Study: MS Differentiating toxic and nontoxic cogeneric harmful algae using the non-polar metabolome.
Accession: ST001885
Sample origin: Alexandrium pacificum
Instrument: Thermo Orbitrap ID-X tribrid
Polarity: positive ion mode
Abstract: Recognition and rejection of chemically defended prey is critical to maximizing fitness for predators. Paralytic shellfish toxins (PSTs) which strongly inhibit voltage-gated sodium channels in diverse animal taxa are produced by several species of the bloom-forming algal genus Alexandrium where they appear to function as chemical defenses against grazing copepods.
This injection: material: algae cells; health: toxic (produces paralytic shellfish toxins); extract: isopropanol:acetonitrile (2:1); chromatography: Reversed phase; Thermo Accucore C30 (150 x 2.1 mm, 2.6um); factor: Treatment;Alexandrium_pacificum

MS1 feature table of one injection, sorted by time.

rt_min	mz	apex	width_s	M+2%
6.22	760.609	9.5e5	5	-
6.22	788.640	7.7e5	5	14
6.23	844.703	7.8e5	5	17
6.28	990.739	9.3e5	4	-
6.28	784.666	8.1e5	6	-
6.28	1074.833	6.6e5	5	31
6.28	958.771	6.3e5	4	-
6.29	1060.818	1.1e6	5	22
6.31	925.488	2.3e6	4	36
6.31	616.509	8.9e5	4	16
6.31	928.489	8.3e5	4	-
6.31	1030.603	8.2e5	4	28
6.32	712.588	2.5e6	5	10
6.32	810.625	2.4e6	4	16
6.32	880.703	2.3e6	5	14
6.32	894.718	1.5e6	4	19
6.32	942.739	1.2e6	5	20
6.32	838.656	9.8e5	5	22
6.33	984.786	2.7e6	5	24
6.33	914.708	2.6e6	4	18
6.33	922.771	2.2e6	5	22
6.33	691.527	3.9e6	6	12
6.33	838.677	3.0e6	4	19
6.33	714.603	1.9e6	6	12
6.33	866.708	1.6e6	4	17
6.33	998.802	1.5e6	5	27
6.34	644.561	3.9e6	4	11
6.34	908.755	3.7e6	4	19
6.34	649.517	8.7e5	4	-
6.34	843.632	6.2e5	5	20
6.35	900.729	1.8e6	4	17
6.35	660.556	1.7e6	6	14
6.35	938.708	1.4e6	5	-
6.35	906.718	1.1e6	5	-
6.35	1010.802	8.9e5	4	31
6.35	836.640	8.6e5	4	-
6.35	1022.802	8.0e5	4	-
6.35	590.551	6.0e5	4	-
6.36	747.625	2.3e6	6	-
6.36	1008.786	1.2e6	5	-
6.36	966.739	6.6e5	5	-
6.36	769.607	6.3e5	6	-
6.39	748.628	1.2e6	6	20
6.39	700.624	6.1e5	4	-
6.40	672.593	2.2e6	4	11
6.40	906.661	2.1e6	4	20
6.40	883.585	1.2e6	4	20
6.40	1254.866	9.4e5	4	23
6.40	1030.749	7.7e5	18	-
6.41	866.630	1.3e6	4	25
6.42	967.579	8.4e5	3	24
6.43	1092.738	2.8e6	3	19
6.43	911.745	1.1e6	3	16
6.43	952.703	9.7e5	4	-
6.43	1070.823	8.4e5	6	23
6.44	720.662	2.2e6	4	12
6.44	762.709	2.0e6	3	13
6.44	712.609	8.7e5	6	-
6.44	857.648	8.6e5	3	-
6.44	413.266	7.8e5	22	-
6.44	880.724	7.8e5	3	-
6.44	850.656	7.6e5	5	-
6.44	776.724	7.0e5	4	-
6.44	1046.744	6.7e5	18	30
6.44	932.734	6.1e5	8	-
6.44	697.586	3.4e6	4	16
6.44	832.241	1.9e6	4	55
6.44	852.693	1.5e6	4	-
6.44	854.630	1.3e6	5	27
6.44	746.677	1.2e6	3	14
6.44	788.724	9.7e5	4	-
6.44	964.724	7.6e5	8	-
6.45	723.601	2.3e6	4	11
6.45	1006.749	7.6e5	9	-
6.45	853.675	6.6e5	9	-
6.46	1155.047	1.6e6	3	38
6.46	904.703	1.5e6	9	-
6.46	872.698	1.4e6	4	17
6.46	1028.734	9.7e5	6	-
6.46	920.698	9.1e5	13	-
6.46	878.708	6.7e5	4	-
6.47	1181.063	3.8e6	3	35
6.47	551.503	2.3e6	4	-
6.47	890.708	1.9e6	4	15
6.47	1120.886	9.5e5	3	35
6.47	960.786	6.9e5	4	20
6.48	371.316	1.9e6	41	-
6.48	313.274	1.7e6	4	-
6.48	595.530	9.8e5	3	-
6.48	710.593	8.3e5	4	-
6.48	640.588	6.8e5	4	-
6.49	743.559	4.0e6	4	-
6.49	1207.079	4.0e6	3	38
6.49	610.661	2.7e6	5	-
6.49	922.714	2.2e6	7	-
6.49	1104.063	1.8e6	3	30
6.49	878.687	1.7e6	6	-
6.49	946.713	1.3e6	6	-
6.49	896.698	1.0e6	5	-
6.49	339.289	1.0e6	4	-
